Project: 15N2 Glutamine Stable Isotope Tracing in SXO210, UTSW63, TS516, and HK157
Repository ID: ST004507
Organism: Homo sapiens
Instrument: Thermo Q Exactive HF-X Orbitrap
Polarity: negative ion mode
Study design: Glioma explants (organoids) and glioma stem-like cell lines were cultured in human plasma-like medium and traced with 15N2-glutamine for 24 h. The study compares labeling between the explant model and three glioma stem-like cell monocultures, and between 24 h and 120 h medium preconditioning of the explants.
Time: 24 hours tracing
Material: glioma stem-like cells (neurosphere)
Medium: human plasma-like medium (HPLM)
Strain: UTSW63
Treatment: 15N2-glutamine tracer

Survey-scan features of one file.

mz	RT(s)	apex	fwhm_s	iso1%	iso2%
115.003	573	8.1e5	6	4	-
73.029	575	1.6e6	15	-	-
565.047	575	8.4e5	11	19	6
172.958	576	2.7e6	7	-	-
101.061	576	2.1e6	23	-	-
165.019	576	1.6e6	11	-	-
73.029	578	1.3e6	7	-	-
168.989	579	4.0e6	5	-	-
169.015	579	7.2e5	99	-	-
172.958	581	2.7e6	6	-	-
212.021	581	2.1e6	5	-	-
168.989	585	4.5e6	13	-	-
215.032	585	8.0e5	84	-	-
172.958	586	2.9e6	18	-	-
94.980	588	1.8e6	5	-	-
156.991	588	8.1e5	5	-	-
185.010	592	1.0e6	43	-	-
212.021	593	2.0e6	11	-	-
101.061	596	2.0e6	20	-	-
168.989	597	3.7e6	7	-	-
505.988	600	1.6e6	13	11	3
73.029	600	1.5e6	8	-	-
212.021	601	2.1e6	15	-	-
119.035	603	3.1e6	7	-	-
73.029	605	1.5e6	7	-	-
172.958	606	2.7e6	8	-	-
185.010	608	1.0e6	5	-	-
172.958	612	2.7e6	6	-	-
73.029	613	1.5e6	11	-	-
212.021	614	1.9e6	6	-	-
229.048	614	1.5e6	6	-	-
154.947	616	6.9e5	86	-	-
88.988	622	1.6e6	7	-	-
96.960	622	1.6e6	4	-	-
325.065	622	6.2e5	7	13	-
303.083	624	6.5e6	8	11	1
168.989	624	4.2e6	26	-	-
285.073	624	3.7e6	8	11	1
88.988	624	2.5e6	11	-	-
212.021	626	2.0e6	11	-	-
194.906	626	9.8e5	12	-	-
288.949	626	7.0e5	9	-	-
96.960	627	1.7e7	5	-	-
401.050	627	1.7e6	5	10	-
216.909	627	7.4e5	6	-	-
315.041	627	7.1e5	9	11	-
174.937	627	6.8e5	6	-	-
96.960	628	1.7e7	5	-	-
73.029	628	1.6e6	9	-	-
291.083	628	9.2e5	6	10	-
252.914	628	7.0e5	5	-	-
98.956	628	6.8e5	6	-	-
96.960	629	1.3e7	4	-	-
194.906	629	1.0e6	8	-	-
208.934	633	6.0e5	72	-	-
165.019	634	1.2e6	13	-	-
73.029	635	1.6e6	12	-	-
119.035	636	3.0e6	7	-	-
229.048	637	1.2e6	97	-	-
215.033	639	7.7e5	96	-	-
212.021	641	1.7e6	8	-	-
156.991	642	8.1e5	13	-	-
154.947	642	7.6e5	18	-	-
165.019	643	1.1e6	8	-	-
172.958	646	3.1e6	22	-	-
94.980	646	1.9e6	42	2	3
73.029	646	1.5e6	8	-	-
119.035	648	2.7e6	7	-	-
73.029	648	1.4e6	6	-	-
194.906	648	1.1e6	14	-	-
116.928	648	7.4e5	18	-	-
154.947	648	7.2e5	84	-	-
94.981	653	1.6e6	8	-	-
172.958	656	2.9e6	16	-	-
73.029	658	1.6e6	11	-	-
165.019	658	1.1e6	23	-	-
168.989	661	3.6e6	13	-	-
191.019	661	2.9e6	13	5	-
194.906	666	2.2e6	16	-	-
116.928	669	2.2e6	14	-	-
212.021	669	1.8e6	20	-	-
238.870	669	1.0e6	5	-	-
236.870	671	6.0e5	11	-	-
240.870	673	1.7e6	11	-	-
237.871	673	1.1e6	11	-	-
234.872	673	9.7e5	11	-	-
242.872	673	6.1e5	11	-	-
194.906	674	3.5e6	8	-	-
168.989	676	3.6e6	15	-	-
194.906	680	4.2e6	7	-	-
101.061	680	2.1e6	34	-	-
73.029	680	1.7e6	20	-	-
179.014	682	9.0e5	49	-	-
194.906	684	4.1e6	6	-	-
156.991	684	7.9e5	16	-	-
116.928	690	5.0e6	16	-	-
168.989	690	3.5e6	15	-	-
172.958	692	2.5e6	7	-	-
194.906	694	5.2e6	8	-	-
73.029	695	1.5e6	9	-	-
